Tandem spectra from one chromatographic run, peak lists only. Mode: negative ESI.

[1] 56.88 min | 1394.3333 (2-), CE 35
1373.979; 100.0

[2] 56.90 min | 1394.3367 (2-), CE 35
1394.451; 100.0

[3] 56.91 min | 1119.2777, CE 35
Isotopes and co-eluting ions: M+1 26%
1101.401; 100.0
937.173; 18.7
1075.095; 15.2

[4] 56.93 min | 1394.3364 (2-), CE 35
760.476; 100.0

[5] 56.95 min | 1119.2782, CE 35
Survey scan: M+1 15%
563.311; 100.0
1101.239; 75.8
371.365; 51.1

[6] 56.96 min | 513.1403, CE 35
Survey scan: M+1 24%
350.083; 100.0
351.149; 94.4
162.977; 57.9
349.117; 50.1
471.172; 46.1
470.332; 34.1
164.012; 29.3
165.015; 11.6
469.477; 7.2
327.223; 7.0
326.147; 6.9
325.213; 4.0

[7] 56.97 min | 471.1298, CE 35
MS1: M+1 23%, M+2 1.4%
307.225; 100.0
163.062; 56.1
427.151; 30.8
145.076; 8.3
325.188; 5.5
350.149; 4.3

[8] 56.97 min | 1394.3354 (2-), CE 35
1149.066; 100.0

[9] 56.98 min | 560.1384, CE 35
515.134; 100.0
516.182; 65.1
514.344; 19.0
513.182; 8.8

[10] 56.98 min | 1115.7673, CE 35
513.336; 100.0
556.765; 26.3
1027.548; 26.0

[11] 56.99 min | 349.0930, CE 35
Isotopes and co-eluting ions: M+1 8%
145.006; 100.0
162.988; 40.9
118.977; 31.4
117.005; 6.0

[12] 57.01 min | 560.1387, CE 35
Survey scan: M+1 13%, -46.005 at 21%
515.220; 100.0
516.162; 68.3
514.388; 20.3
513.154; 7.0

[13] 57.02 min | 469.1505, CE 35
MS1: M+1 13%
349.222; 100.0
144.992; 46.8
163.073; 32.7
187.080; 8.5

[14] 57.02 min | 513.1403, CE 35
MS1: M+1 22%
351.181; 100.0
350.071; 89.4
163.023; 60.5
349.153; 56.4
471.209; 52.5
164.059; 31.4
470.271; 26.4
164.986; 14.9
326.090; 7.8
327.224; 6.1
469.129; 5.3
325.153; 4.1

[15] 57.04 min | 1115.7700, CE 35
513.006; 100.0
556.963; 75.9

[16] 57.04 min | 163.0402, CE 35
118.948; 100.0

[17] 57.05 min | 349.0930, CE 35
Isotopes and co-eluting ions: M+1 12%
145.037; 100.0
162.983; 46.4
119.080; 37.3
116.954; 6.7
187.051; 6.7
289.147; 4.8

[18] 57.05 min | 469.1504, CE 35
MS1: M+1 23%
349.123; 100.0
145.034; 53.0
163.002; 33.9
187.057; 9.6

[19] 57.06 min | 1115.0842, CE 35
627.493; 100.0

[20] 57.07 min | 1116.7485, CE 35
784.768; 100.0
513.079; 51.6

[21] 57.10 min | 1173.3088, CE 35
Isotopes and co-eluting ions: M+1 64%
1129.078; 100.0
613.261; 65.8
690.422; 54.6
1065.777; 49.9
840.866; 40.2
1153.918; 37.7
579.084; 30.5

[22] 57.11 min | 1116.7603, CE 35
557.052; 100.0
669.589; 56.7
557.930; 24.6

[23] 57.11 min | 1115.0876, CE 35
807.127; 100.0

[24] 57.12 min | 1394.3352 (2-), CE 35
1306.396; 100.0

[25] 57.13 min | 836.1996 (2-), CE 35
618.606; 100.0

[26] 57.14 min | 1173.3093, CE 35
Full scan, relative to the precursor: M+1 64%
1129.297; 100.0
1087.122; 18.5
627.470; 17.0
614.997; 14.2
1043.344; 10.6
471.116; 9.1
1084.875; 6.2

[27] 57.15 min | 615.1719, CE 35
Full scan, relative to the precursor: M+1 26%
471.250; 100.0
427.179; 75.5
469.264; 74.8
553.273; 33.5
512.964; 22.5
451.181; 19.8
509.232; 18.9
307.253; 14.5
349.081; 11.2
425.248; 9.7
528.918; 6.2
325.136; 5.6
527.076; 5.0

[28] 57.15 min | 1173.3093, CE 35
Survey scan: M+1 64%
530.133; 100.0
865.240; 59.7
692.241; 38.8
1134.067; 21.5

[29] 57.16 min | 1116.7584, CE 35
557.201; 100.0
954.268; 70.5

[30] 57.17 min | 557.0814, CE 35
513.090; 100.0

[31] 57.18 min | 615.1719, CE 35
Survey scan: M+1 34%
471.050; 100.0
469.203; 99.8
427.201; 46.9
513.133; 23.5
307.123; 19.5
451.243; 19.2
553.189; 15.7
425.128; 13.2
509.139; 12.1
349.113; 8.8
325.126; 7.8
571.154; 5.8

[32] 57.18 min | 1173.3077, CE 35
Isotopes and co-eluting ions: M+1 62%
1130.116; 100.0
1028.174; 60.6
1043.709; 46.0
484.173; 31.2
1088.171; 27.6
779.838; 18.5
734.578; 16.0
616.086; 13.8

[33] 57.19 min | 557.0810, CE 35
513.122; 100.0

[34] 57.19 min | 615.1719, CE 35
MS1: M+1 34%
470.159; 100.0
472.093; 57.5
428.199; 43.6
513.918; 25.1
307.143; 24.0
469.046; 22.0
571.996; 19.5
349.847; 17.6
325.074; 11.5
452.222; 11.4
510.105; 9.0
427.308; 8.2
434.330; 7.6
308.213; 7.5
348.799; 7.2
598.484; 7.1
471.221; 7.0
306.065; 5.9
426.006; 4.2

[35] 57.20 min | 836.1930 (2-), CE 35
765.895; 100.0
806.327; 96.2
817.912; 80.7
393.278; 53.3

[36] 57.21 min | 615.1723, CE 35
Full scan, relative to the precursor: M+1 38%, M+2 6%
472.152; 100.0
470.211; 92.3
428.187; 67.6
514.240; 38.7
554.078; 28.2
427.214; 26.1
452.201; 22.2
510.353; 16.5
469.367; 13.5
307.128; 12.8
471.191; 12.2
389.165; 9.7
325.131; 8.9
350.184; 8.7
308.160; 6.7
509.164; 6.2
451.250; 5.8
562.638; 5.4
349.242; 4.2

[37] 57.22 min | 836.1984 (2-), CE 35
817.697; 100.0
734.209; 69.5
665.455; 64.0
298.628; 58.3
802.753; 36.8
657.042; 27.4

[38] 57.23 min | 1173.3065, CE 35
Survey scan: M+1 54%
1131.196; 100.0
924.045; 34.3
1044.825; 32.5
984.556; 27.6
617.051; 20.9
573.163; 18.3

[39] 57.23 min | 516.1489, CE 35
352.201; 100.0
351.204; 78.3
472.197; 51.4
162.981; 33.5
350.160; 27.6
163.939; 25.6
349.266; 22.1
165.009; 15.4
470.297; 11.8
328.183; 6.2
370.188; 5.8
309.192; 5.7
326.169; 5.1

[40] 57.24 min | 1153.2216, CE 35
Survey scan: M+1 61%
1065.163; 100.0
1109.564; 92.4
734.454; 43.6
551.163; 38.2
702.948; 31.0

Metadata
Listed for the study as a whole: Petroselinum crispum, blank sample
MS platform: LTQ-FT (Thermo Fisher Scientific)
Sample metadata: tissue: shoot; cultivar: Paramount; treatment: greenhouse grown
Project: LC-MS analysis of parsley
